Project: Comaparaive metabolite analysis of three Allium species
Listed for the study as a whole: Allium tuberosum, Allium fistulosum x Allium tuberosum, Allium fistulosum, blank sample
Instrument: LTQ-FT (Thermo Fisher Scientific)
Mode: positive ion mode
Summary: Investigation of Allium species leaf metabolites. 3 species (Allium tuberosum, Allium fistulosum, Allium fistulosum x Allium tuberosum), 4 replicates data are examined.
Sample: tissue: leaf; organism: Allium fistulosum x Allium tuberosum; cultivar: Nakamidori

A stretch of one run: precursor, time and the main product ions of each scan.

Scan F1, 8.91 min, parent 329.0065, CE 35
99.034 8
175.009 19
177.102 7
187.097 13
214.879 3
221.178 3
222.877 7
227.071 7
239.046 13
248.933 15
251.013 58
252.861 100
253.997 4
255.150 8
264.929 9
266.985 12
268.904 50
275.156 8
280.988 9
282.263 3
283.125 32
284.218 11
285.060 41
286.087 19
287.215 14
287.939 93
297.248 7
298.778 7
300.182 4
300.964 6
305.977 8
308.293 4
310.367 10
311.100 50
313.970 6
314.894 5

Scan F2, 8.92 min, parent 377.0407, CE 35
307.924 31
309.031 100
358.904 3

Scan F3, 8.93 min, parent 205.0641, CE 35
159.111 95
187.984 100

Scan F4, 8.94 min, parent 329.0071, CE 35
99.061 6
149.017 7
175.071 15
176.995 16
181.026 6
187.195 6
196.945 5
213.056 7
223.151 6
224.121 5
230.184 5
234.892 5
236.939 6
239.100 5
241.061 4
242.069 5
249.032 11
251.110 47
252.895 100
255.204 4
266.971 14
269.025 44
283.088 43
284.326 6
284.946 28
286.008 25
287.842 74
293.344 4
297.360 6
298.960 6
301.215 10
305.195 4
305.859 21
307.826 3
310.974 58
320.763 5

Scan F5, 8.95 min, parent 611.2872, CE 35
174.113 2
195.080 11
196.108 6
236.104 6
237.216 4
337.256 2
354.233 2
365.264 5
366.302 11
367.253 4
368.223 6
369.198 11
381.317 3
397.254 40
398.230 95
399.268 23
435.285 4
436.287 9
437.171 11
438.220 3
448.244 47
449.247 100
450.229 27
578.190 27
579.387 12
592.459 4
593.381 5

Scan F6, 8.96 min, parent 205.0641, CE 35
159.086 93
188.011 100

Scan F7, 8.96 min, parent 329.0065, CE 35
99.052 8
153.126 3
175.017 12
187.144 13
196.115 3
202.162 4
213.153 3
222.943 10
224.883 6
231.851 4
237.004 10
238.958 16
241.002 6
248.963 14
251.002 44
252.912 100
256.786 7
265.149 3
268.899 91
272.987 3
280.949 3
283.184 39
284.934 64
286.047 22
288.032 78
293.194 8
296.962 7
298.795 4
301.013 11
305.257 13
306.164 9
307.890 5
310.383 26
311.131 34
313.083 9
321.025 4

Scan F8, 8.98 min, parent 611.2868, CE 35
195.062 13
196.118 7
224.236 2
236.139 5
237.219 4
349.255 2
355.132 2
365.335 7
366.311 11
367.141 3
368.196 6
369.159 11
397.218 44
398.230 94
399.241 16
435.364 3
436.213 7
437.207 13
438.147 3
448.202 44
449.204 100
450.250 18
577.373 3
578.317 34
579.298 8
592.272 3
593.151 3

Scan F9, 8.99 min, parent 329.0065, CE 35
175.004 20
177.065 17
187.094 10
198.994 6
211.044 4
216.930 5
223.111 11
224.927 13
227.171 6
234.780 5
236.768 4
239.038 10
241.103 12
247.047 4
249.159 5
250.976 59
253.021 95
255.232 4
265.045 7
266.974 10
268.063 4
268.910 51
279.149 8
283.100 53
285.081 28
286.129 17
288.031 100
298.975 13
301.099 12
305.250 14
306.030 9
306.823 4
311.187 57
312.056 4
313.148 3
320.686 6

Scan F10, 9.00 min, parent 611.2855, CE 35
195.084 13
196.216 6
224.162 2
236.139 5
237.214 4
365.212 7
366.172 11
367.157 3
368.162 6
369.202 9
381.294 2
397.254 42
398.226 94
399.219 19
414.264 2
435.327 2
436.151 7
437.122 13
438.098 2
448.164 38
449.188 100
450.209 21
578.233 32
579.346 9
592.270 3
593.293 5

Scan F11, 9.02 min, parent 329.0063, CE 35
163.168 4
174.999 18
177.047 15
181.035 9
187.120 6
212.239 3
222.964 9
226.905 4
231.051 8
238.852 13
240.078 4
240.943 8
242.035 4
250.918 44
253.048 100
254.985 4
257.225 5
265.044 3
266.765 3
268.941 54
282.103 6
283.080 30
284.983 26
286.102 12
287.929 93
297.009 5
298.777 5
301.112 20
305.306 9
306.358 7
310.347 21
311.050 37
312.000 4
316.899 5
319.360 15
320.245 8

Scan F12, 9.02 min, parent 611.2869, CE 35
174.208 3
195.028 13
196.069 7
224.158 2
236.149 6
237.109 4
355.222 2
365.333 6
366.297 13
367.249 3
368.175 7
369.167 12
397.264 41
398.234 100
399.197 19
414.248 2
435.234 3
436.309 8
437.213 12
438.290 2
448.231 43
449.223 99
450.319 23
578.266 34
579.259 11
592.185 3
593.216 4

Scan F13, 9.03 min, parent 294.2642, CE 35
173.013 2
202.007 2
203.925 2
248.146 9
249.059 100
249.965 5
251.068 3
263.916 4
265.926 3
275.993 5
277.092 3
279.021 3

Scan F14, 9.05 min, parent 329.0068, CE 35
123.013 5
154.934 4
174.995 23
177.028 13
187.242 7
205.035 3
216.963 6
221.096 5
222.909 9
227.158 7
231.126 5
237.863 4
238.948 13
240.984 8
242.034 4
249.069 7
250.935 65
252.985 99
256.900 5
264.872 8
267.049 4
268.902 87
272.905 8
283.128 44
285.083 33
286.078 30
287.855 100
288.977 6
297.114 7
299.034 13
301.099 8
305.874 19
307.036 11
310.291 29
311.074 32
313.275 4

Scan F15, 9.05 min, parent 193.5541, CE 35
69.980 2
109.053 5
114.063 5
117.020 9
119.100 5
133.132 6
146.993 12
149.020 31
149.987 10
151.091 4
152.032 25
153.005 16
159.152 2
161.046 10
164.023 2
165.176 8
169.989 2
170.810 3
175.125 38
175.967 100
176.985 55
178.008 13
178.923 7
184.149 4

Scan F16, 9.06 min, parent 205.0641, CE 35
159.029 87
164.138 2
177.026 3
188.002 100

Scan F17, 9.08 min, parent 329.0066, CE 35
98.928 4
174.998 17
177.106 13
180.892 6
187.152 13
195.002 4
197.017 7
223.145 7
231.110 4
233.020 10
236.867 3
241.082 4
248.907 9
250.923 63
253.000 100
255.152 8
257.039 6
267.234 9
268.030 3
268.983 86
272.796 5
282.948 42
284.286 15
285.109 35
286.041 26
287.309 26
288.026 68
297.110 8
298.973 11
300.214 9
301.017 18
308.995 9
311.118 47
314.928 3
319.009 4
319.694 3

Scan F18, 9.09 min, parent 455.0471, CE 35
263.057 2
307.078 2
319.043 4
320.986 3
349.035 17
351.032 5
390.982 2
392.928 7
408.910 2
419.079 11
436.954 100

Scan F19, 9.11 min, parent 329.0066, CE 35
99.050 7
174.989 21
176.972 12
181.021 15
187.079 14
195.121 6
210.979 6
222.979 15
225.010 7
228.156 9
236.990 15
239.005 10
241.153 6
246.861 6
248.808 14
251.004 75
253.034 100
255.226 10
268.947 93
270.014 8
278.936 8
280.793 8
283.055 47
283.965 12
285.149 46
286.210 19
287.018 9
287.996 83
292.845 6
297.041 5
299.036 7
300.994 7
305.769 8
310.388 31
311.081 41
319.736 5

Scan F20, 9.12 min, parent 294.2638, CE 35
173.034 2
203.974 3
247.879 6
249.086 100
249.975 3
251.098 3
276.106 4

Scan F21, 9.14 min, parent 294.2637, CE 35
172.987 2
249.090 100
250.168 3
251.112 3
265.928 4
267.107 2
276.001 6
278.904 2

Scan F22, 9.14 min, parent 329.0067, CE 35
145.126 3
174.942 33
176.918 9
181.154 11
187.099 23
202.101 2
209.229 3
211.926 5
216.062 9
222.925 15
227.189 4
232.798 4
239.175 7
248.862 5
250.908 63
252.879 100
257.079 3
269.021 46
270.087 3
275.050 3
280.909 9
283.049 33
283.802 5
284.933 20
286.039 21
288.078 34
295.720 4
297.237 6
298.825 3
300.189 4
301.156 16
302.990 4
307.935 3
310.877 62
312.208 3
319.102 6

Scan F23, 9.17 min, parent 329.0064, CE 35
129.117 4
173.220 4
175.098 20
177.103 7
181.001 5
184.971 4
199.062 4
212.088 6
215.137 3
216.924 6
222.915 9
227.229 7
228.057 3
230.151 9
236.787 4
249.059 5
251.067 59
252.928 100
268.854 69
273.142 4
280.786 9
282.972 52
283.999 6
285.028 34
285.919 17
287.128 22
287.877 38
293.076 5
298.676 5
300.951 24
305.958 6
310.178 16
311.094 46
313.970 7
319.332 5
320.204 4

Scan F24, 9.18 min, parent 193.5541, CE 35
114.138 3
133.168 2
135.176 4
137.088 4
147.087 18
148.002 3
149.066 35
150.070 8
151.119 4
151.993 24
153.063 11
161.118 13
166.132 3
169.994 6
170.977 6
175.184 43
175.992 100
176.992 39
178.033 20
178.982 3
183.031 2

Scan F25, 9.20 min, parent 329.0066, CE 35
141.091 7
175.032 15
177.133 12
181.050 14
187.156 8
199.124 6
215.018 7
217.026 4
220.986 5
222.885 8
225.115 4
226.851 4
230.945 7
237.014 8
239.017 17
241.016 6
242.925 8
248.870 8
251.054 60
252.905 100
268.988 77
280.786 4
283.188 31
284.997 42
286.035 10
287.255 15
288.002 81
296.751 7
299.106 7
301.150 13
303.156 8
305.819 15
308.050 9
310.260 25
311.141 36
320.052 8

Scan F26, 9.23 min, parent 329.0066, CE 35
99.034 3
174.981 12
177.072 10
181.011 5
187.194 7
193.076 6
199.196 4
210.843 3
212.082 4
215.040 3
222.966 3
227.110 5
230.119 3
239.006 12
240.898 3
249.169 3
250.961 42
252.845 100
257.242 3
268.946 67
279.059 4
283.086 46
285.172 15
286.000 25
287.348 13
288.059 52
290.900 3
292.983 8
298.930 5
301.027 17
306.029 20
307.356 3
310.342 18
311.033 39
312.104 3
319.090 7

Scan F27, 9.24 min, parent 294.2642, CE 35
248.955 100
249.963 3
266.006 2
276.057 4

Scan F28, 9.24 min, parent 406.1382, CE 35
186.081 7
197.876 9
202.002 9
225.029 6
253.968 7
264.026 9
272.147 16
274.288 11
275.299 16
276.937 14
284.266 8
285.771 19
300.322 28
308.093 11
314.231 13
315.967 8
317.866 20
319.155 10
322.793 15
333.982 6
335.097 8
337.184 9
339.106 15
344.036 20
345.271 11
346.110 50
360.047 16
362.095 16
363.073 6
369.721 23
375.971 33
377.897 11
382.847 40
387.863 100
391.922 22
401.339 13

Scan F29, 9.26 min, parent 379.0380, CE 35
309.973 34
310.964 100

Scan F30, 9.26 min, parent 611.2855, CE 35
174.134 4
195.094 12
196.130 8
236.102 6
237.132 4
337.224 2
366.314 11
367.283 4
368.235 5
369.259 9
397.260 48
398.248 96
399.299 26
434.314 2
435.197 4
436.163 7
437.234 13
438.280 4
448.259 47
449.239 100
450.245 24
577.329 2
578.244 28
579.302 17
593.319 6
594.411 3

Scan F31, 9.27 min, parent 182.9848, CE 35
141.988 100

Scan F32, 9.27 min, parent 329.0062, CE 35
99.088 8
148.119 4
175.000 27
177.130 16
187.188 19
197.016 4
223.106 6
236.851 6
239.090 7
241.092 7
248.952 10
250.946 69
253.002 100
255.145 6
265.271 5
266.737 8
269.054 42
282.008 7
283.065 62
283.921 16
285.122 49
286.152 29
287.083 17
287.965 95
293.193 21
297.095 5
301.015 22
302.857 4
305.848 12
307.114 7
308.187 10
310.384 8
311.087 53
319.344 8
320.122 4
323.159 5

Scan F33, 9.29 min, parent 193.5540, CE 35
109.125 2
114.096 5
117.110 5
118.960 2
120.111 3
123.164 2
131.149 2
133.096 9
135.179 8
137.132 5
147.090 24
147.939 2
148.994 44
150.080 5
152.080 24
152.970 15
161.129 15
165.187 20
166.057 3
171.000 4
175.026 54
175.953 100
176.959 45
177.941 27
178.816 4

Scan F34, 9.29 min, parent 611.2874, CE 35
195.121 13
196.185 6
224.193 3
236.235 6
237.266 5
349.366 2
355.103 2
365.195 6
366.239 12
367.251 3
368.277 6
369.303 8
381.291 2
397.256 45
398.275 100
399.250 16
435.287 3
436.233 6
437.165 14
438.258 3
448.198 44
449.246 100
450.209 18
577.562 3
578.232 29
579.273 8
592.268 4
593.319 4

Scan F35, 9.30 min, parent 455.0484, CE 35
306.898 2
318.988 3
321.072 2
349.030 15
351.083 4
390.958 3
393.009 7
409.045 3
419.049 10
437.024 100

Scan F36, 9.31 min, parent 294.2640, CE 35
248.086 5
249.150 100
276.040 4

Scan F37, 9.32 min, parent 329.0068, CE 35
99.044 5
163.026 2
175.062 20
177.081 11
181.011 8
187.138 10
191.108 4
212.931 5
223.051 5
229.927 3
231.120 4
232.966 2
236.126 2
238.943 3
241.102 5
249.136 8
251.016 38
252.980 100
255.249 5
268.987 35
273.935 7
283.062 22
284.054 4
285.024 26
286.154 13
287.075 6
288.030 39
295.065 3
299.720 4
300.953 11
310.894 55
320.032 9

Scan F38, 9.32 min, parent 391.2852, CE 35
149.086 100
167.001 26
259.784 3
279.001 25
300.920 5
345.089 3
372.993 6

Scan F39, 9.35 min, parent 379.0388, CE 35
310.076 42
310.965 100

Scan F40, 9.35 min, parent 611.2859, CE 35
174.190 2
195.086 12
196.158 6
236.131 6
237.159 4
365.262 6
366.284 10
367.225 3
368.196 6
369.223 8
397.351 47
398.257 87
399.181 15
435.372 4
436.304 6
437.187 12
438.260 3
448.212 39
449.216 100
450.188 18
578.295 27
579.257 8
592.278 3
593.251 4
